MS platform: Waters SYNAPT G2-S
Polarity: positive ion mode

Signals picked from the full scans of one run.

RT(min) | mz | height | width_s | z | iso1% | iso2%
1.82 | 377.146 | 1.9e5 | 3 | - | - | -
1.82 | 144.082 | 4.7e4 | 4 | 1 | 10 | -
1.82 | 411.163 | 2.5e4 | 4 | 1 | 20 | -
1.82 | 227.128 | 2.5e4 | 4 | - | - | -
1.82 | 217.097 | 2.0e4 | 4 | 1 | 15 | 4
1.82 | 209.118 | 1.8e4 | 6 | 1 | 12 | -
1.82 | 191.107 | 1.2e4 | 4 | - | - | -
1.84 | 234.149 | 1.0e5 | 3 | - | - | -
1.84 | 168.113 | 2.5e4 | 4 | - | - | -
1.84 | 263.103 | 2.4e4 | 4 | - | - | -
1.84 | 157.076 | 2.0e4 | 3 | 1 | 15 | 3
1.84 | 203.082 | 1.7e4 | 3 | 1 | 13 | 6
1.84 | 245.092 | 1.7e4 | 4 | 1 | 16 | -
1.84 | 221.092 | 1.3e4 | 3 | - | - | -
1.84 | 175.087 | 1.2e4 | 4 | - | - | -
1.84 | 130.065 | 9.5e3 | 5 | - | - | -
1.84 | 285.085 | 9.3e3 | 3 | - | - | -
1.85 | 227.139 | 9.4e3 | 6 | - | - | -
1.87 | 164.071 | 2.7e5 | 5 | - | - | -
1.87 | 244.097 | 1.1e4 | 5 | - | - | -
1.89 | 366.155 | 4.4e5 | 4 | 1 | 16 | -
1.89 | 190.123 | 4.0e4 | 4 | - | - | -
1.89 | 263.139 | 3.0e4 | 11 | 1 | 16 | -
1.89 | 350.124 | 2.1e4 | 4 | - | - | -
1.89 | 118.065 | 1.9e4 | 5 | - | - | -
1.89 | 116.071 | 9.7e3 | 12 | - | - | -
1.89 | 189.127 | 9.5e3 | 6 | - | - | -
1.89 | 166.086 | 9.1e3 | 5 | - | - | -
1.92 | 188.074 | 6.0e5 | 4 | - | - | -
1.92 | 226.144 | 3.9e4 | 4 | - | - | -
1.92 | 177.055 | 9.4e3 | 5 | - | - | -
1.93 | 279.134 | 1.2e5 | 5 | - | - | -
1.93 | 237.124 | 7.4e4 | 5 | - | - | -
1.93 | 319.126 | 6.0e4 | 5 | - | - | -
1.93 | 251.139 | 3.5e4 | 6 | - | - | -
1.93 | 192.102 | 2.2e4 | 5 | - | - | -
1.93 | 191.118 | 2.2e4 | 5 | - | - | -
1.93 | 134.097 | 1.5e4 | 5 | - | - | -
1.93 | 261.123 | 1.1e4 | 5 | 1 | 18 | -
1.95 | 234.149 | 2.4e4 | 6 | - | - | -
1.97 | 350.102 | 8.9e4 | 4 | - | - | -
1.97 | 519.115 | 3.6e4 | 3 | - | - | -
1.97 | 134.027 | 3.2e4 | 3 | - | - | -
1.97 | 189.033 | 2.2e4 | 7 | - | - | -
1.97 | 576.171 | 1.5e4 | 4 | - | - | -
1.99 | 197.117 | 1.6e4 | 4 | - | - | -
1.99 | 285.125 | 1.3e4 | 6 | 1 | 11 | -
2.02 | 226.144 | 5.6e4 | 3 | 1 | 11 | -
2.02 | 428.189 | 4.4e4 | 4 | 1 | 19 | -
2.02 | 234.149 | 3.1e4 | 4 | 1 | 14 | -
2.02 | 180.139 | 1.0e4 | 6 | - | - | -
2.05 | 172.097 | 3.6e4 | 3 | - | - | -
2.05 | 297.144 | 2.4e4 | 4 | 1 | 16 | -
2.05 | 251.139 | 2.2e4 | 4 | - | - | -
2.05 | 255.134 | 9.2e3 | 4 | - | - | -
2.07 | 295.078 | 2.1e4 | 4 | - | - | -
2.09 | 257.081 | 1.3e5 | 4 | 1 | 14 | -
2.09 | 433.113 | 6.4e4 | 4 | 1 | 21 | -
2.09 | 146.060 | 4.4e4 | 4 | 1 | 8 | -
2.11 | 215.118 | 1.1e4 | 6 | - | - | -
2.11 | 194.082 | 8.9e3 | 4 | - | - | -
2.12 | 301.212 | 3.6e4 | 3 | - | - | -
2.12 | 180.102 | 2.6e4 | 4 | - | - | -
2.12 | 331.136 | 1.4e4 | 3 | - | - | -
2.12 | 225.110 | 1.2e4 | 4 | - | - | -
2.12 | 208.097 | 1.1e4 | 5 | - | - | -
2.16 | 182.129 | 2.3e4 | 5 | - | - | -
2.16 | 170.097 | 1.7e4 | 4 | 1 | 15 | -
2.19 | 147.044 | 2.0e4 | 4 | - | - | -
2.20 | 431.097 | 4.2e4 | 5 | - | - | -
2.20 | 255.065 | 2.5e4 | 5 | - | - | -
2.22 | 297.144 | 2.8e4 | 4 | 1 | 14 | -
2.22 | 319.127 | 2.5e4 | 4 | 1 | 15 | -
2.22 | 238.105 | 2.3e4 | 4 | 1 | 10 | -
2.22 | 216.123 | 1.9e4 | 4 | 1 | 14 | -
2.27 | 206.079 | 2.9e4 | 3 | - | - | -
2.27 | 109.065 | 1.2e4 | 3 | - | - | -
2.31 | 130.065 | 1.6e5 | 3 | 1 | 8 | -
2.31 | 233.092 | 3.9e4 | 3 | - | - | -
2.31 | 255.074 | 2.6e4 | 3 | 1 | 14 | -
2.31 | 267.080 | 8.9e3 | 3 | 1 | 21 | -
2.34 | 182.129 | 1.8e5 | 4 | 1 | 9 | -
2.36 | 257.081 | 2.0e5 | 4 | 1 | 12 | 2
2.36 | 270.079 | 4.2e4 | 3 | 1 | 14 | -
2.36 | 190.123 | 2.8e4 | 5 | 1 | 12 | -
2.36 | 455.094 | 2.1e4 | 4 | 1 | 20 | -
2.36 | 433.113 | 1.4e4 | 4 | - | - | -
2.39 | 383.176 | 9.6e3 | 4 | - | - | -
2.41 | 208.095 | 6.4e4 | 5 | - | - | -
2.41 | 226.144 | 2.6e4 | 5 | 1 | 13 | -
2.41 | 186.113 | 2.4e4 | 5 | - | - | -
2.41 | 248.126 | 1.9e4 | 6 | - | - | -
2.41 | 266.137 | 1.6e4 | 5 | 1 | 17 | -
2.45 | 447.092 | 3.2e5 | 5 | 1 | 19 | 4
2.45 | 271.060 | 1.6e5 | 5 | 1 | 13 | -
2.45 | 301.071 | 1.0e4 | 4 | - | - | -
2.49 | 344.207 | 1.4e4 | 4 | 1 | 18 | -
2.51 | 316.212 | 2.0e4 | 4 | - | - | -
2.52 | 371.175 | 1.7e4 | 4 | - | - | -
2.54 | 230.139 | 2.6e4 | 4 | 1 | 14 | -
2.54 | 252.121 | 2.0e4 | 4 | 1 | 12 | -
2.54 | 471.089 | 1.5e4 | 5 | 1 | 19 | 5
2.54 | 234.149 | 1.0e4 | 4 | 1 | 19 | 25
2.56 | 273.076 | 3.9e5 | 4 | 1 | 13 | 1
2.56 | 449.108 | 2.0e5 | 4 | 1 | 18 | 3
2.56 | 255.065 | 9.8e3 | 4 | 1 | 12 | -
2.59 | 316.212 | 3.4e4 | 4 | 1 | 17 | 3
2.64 | 206.081 | 9.9e3 | 4 | - | - | -
2.68 | 271.060 | 4.6e4 | 5 | 1 | 14 | -
2.68 | 239.139 | 3.2e4 | 5 | 1 | 13 | 2
2.68 | 305.111 | 1.9e4 | 5 | - | - | -
2.68 | 134.097 | 1.9e4 | 5 | 1 | 10 | -
2.68 | 264.121 | 9.5e3 | 5 | 1 | 15 | -
2.68 | 197.129 | 8.9e3 | 5 | - | - | -
2.76 | 289.116 | 3.0e4 | 4 | 1 | 14 | 1
2.76 | 191.118 | 1.6e4 | 4 | 1 | 15 | -
2.77 | 220.064 | 6.8e4 | 4 | 1 | 10 | 4
2.77 | 255.065 | 6.3e4 | 9 | 1 | 14 | 2
2.77 | 145.991 | 2.0e4 | 4 | - | - | -
2.77 | 252.159 | 1.0e4 | 4 | 1 | 20 | -
2.81 | 267.137 | 1.6e4 | 6 | 1 | 15 | -
2.83 | 175.148 | 1.7e4 | 4 | 1 | 18 | -
2.83 | 335.022 | 9.7e3 | 15 | 1 | 19 | 4
2.88 | 309.144 | 2.2e4 | 3 | 1 | 17 | -
2.91 | 177.164 | 3.4e4 | 6 | 1 | 12 | -
2.91 | 411.199 | 2.7e4 | 6 | 1 | 20 | 3
2.91 | 271.060 | 1.3e4 | 4 | 1 | 17 | -
2.93 | 170.060 | 8.9e3 | 4 | - | - | -
2.95 | 273.076 | 1.1e5 | 5 | 1 | 13 | -
2.95 | 471.089 | 1.2e4 | 5 | 1 | 26 | -
2.96 | 146.060 | 1.2e4 | 5 | - | - | -
2.96 | 118.065 | 1.0e4 | 5 | - | - | -
3.01 | 186.113 | 9.7e3 | 5 | 1 | 11 | -
3.03 | 200.128 | 1.0e4 | 4 | 1 | 12 | -
3.03 | 240.121 | 8.7e3 | 4 | - | - | -
3.08 | 436.160 | 9.4e4 | 4 | 1 | 20 | 4
3.08 | 243.102 | 7.6e4 | 4 | 1 | 14 | 2
3.08 | 441.116 | 2.9e4 | 4 | 1 | 20 | -
3.08 | 383.113 | 2.4e4 | 4 | 1 | 21 | -
3.08 | 123.045 | 1.2e4 | 4 | - | - | -
3.08 | 419.134 | 1.0e4 | 4 | 1 | 20 | -
3.08 | 457.086 | 9.2e3 | 4 | 1 | 23 | -
3.09 | 416.264 | 1.5e4 | 4 | 1 | 22 | -
3.09 | 131.050 | 1.0e4 | 4 | - | - | -
3.13 | 273.076 | 8.8e3 | 4 | 1 | 16 | -
3.15 | 297.145 | 4.4e4 | 5 | 1 | 14 | 2
3.15 | 319.127 | 1.3e4 | 3 | - | - | -
3.20 | 243.102 | 1.4e5 | 5 | 1 | 13 | 2
3.20 | 383.113 | 1.1e5 | 4 | 1 | 19 | 3
3.20 | 436.160 | 9.0e4 | 5 | 1 | 21 | 4
3.20 | 441.116 | 5.0e4 | 5 | 1 | 19 | 3
3.20 | 308.105 | 3.2e4 | 5 | - | - | -
3.20 | 419.134 | 2.9e4 | 5 | 1 | 21 | 4
3.20 | 123.044 | 2.8e4 | 4 | 1 | 7 | -
3.20 | 309.111 | 1.5e4 | 4 | 1 | 16 | -
3.20 | 457.086 | 1.5e4 | 5 | 1 | 24 | 9
3.20 | 107.050 | 1.4e4 | 5 | 1 | 8 | -
3.20 | 267.102 | 1.3e4 | 5 | 1 | 21 | -
3.20 | 365.102 | 1.2e4 | 5 | 1 | 24 | -
3.20 | 133.065 | 1.0e4 | 5 | 1 | 11 | -
3.23 | 278.136 | 1.1e4 | 5 | 1 | 12 | -
3.26 | 372.238 | 1.4e4 | 5 | 1 | 20 | -
3.36 | 239.139 | 1.8e4 | 4 | 1 | 15 | -
3.36 | 134.097 | 9.5e3 | 4 | - | - | -
3.50 | 342.054 | 1.1e4 | 5 | - | - | -
3.53 | 216.139 | 5.9e4 | 5 | 1 | 13 | -
3.53 | 201.115 | 1.3e4 | 5 | - | - | -
3.53 | 150.092 | 1.1e4 | 4 | - | - | -
3.55 | 245.096 | 3.2e4 | 5 | 1 | 11 | 5
3.58 | 175.148 | 1.3e4 | 5 | 1 | 13 | -
3.58 | 409.183 | 1.3e4 | 4 | 1 | 18 | 2
3.75 | 270.170 | 1.0e5 | 5 | 1 | 13 | -
3.75 | 252.160 | 7.1e4 | 5 | - | - | -
3.75 | 177.128 | 1.8e4 | 5 | 1 | 12 | -
3.75 | 303.132 | 1.4e4 | 5 | - | - | -
3.77 | 292.152 | 5.4e4 | 4 | 1 | 13 | -
3.83 | 234.149 | 1.7e4 | 4 | 1 | 17 | -
4.07 | 397.183 | 2.2e4 | 5 | 1 | 20 | -
4.08 | 195.138 | 1.3e4 | 5 | 1 | 15 | -
4.44 | 299.055 | 1.0e4 | 5 | 1 | 14 | -
4.52 | 255.065 | 2.4e4 | 5 | 1 | 18 | -
4.72 | 445.113 | 1.4e4 | 5 | 1 | 24 | 6
5.36 | 251.162 | 5.0e4 | 5 | - | - | -
5.46 | 489.102 | 2.6e4 | 3 | - | - | -
5.46 | 313.071 | 1.3e4 | 4 | - | - | -
5.50 | 667.699 | 1.7e4 | 3 | 3 | 124 | -
5.51 | 298.201 | 1.4e4 | 4 | - | - | -
5.53 | 705.381 | 6.3e4 | 6 | 1 | 37 | 7
5.55 | 374.253 | 2.3e4 | 5 | 1 | 19 | -
5.63 | 344.153 | 1.2e4 | 5 | 1 | 18 | -
5.71 | 301.071 | 1.2e4 | 4 | - | - | -
5.78 | 398.253 | 1.5e4 | 4 | - | - | -
5.83 | 1104.546 | 9.1e3 | 6 | - | - | -
5.85 | 1097.664 | 1.8e5 | 4 | 1 | 4 | -
5.85 | 1097.723 | 1.7e5 | 4 | 1 | 4 | -
5.85 | 1097.782 | 1.7e5 | 4 | - | - | -
5.85 | 1097.840 | 1.6e5 | 4 | 1 | 5 | 8
5.85 | 1166.268 | 1.6e5 | 4 | - | - | -
5.85 | 1036.794 | 1.6e5 | 5 | - | - | -
5.85 | 1166.205 | 1.6e5 | 4 | - | - | -
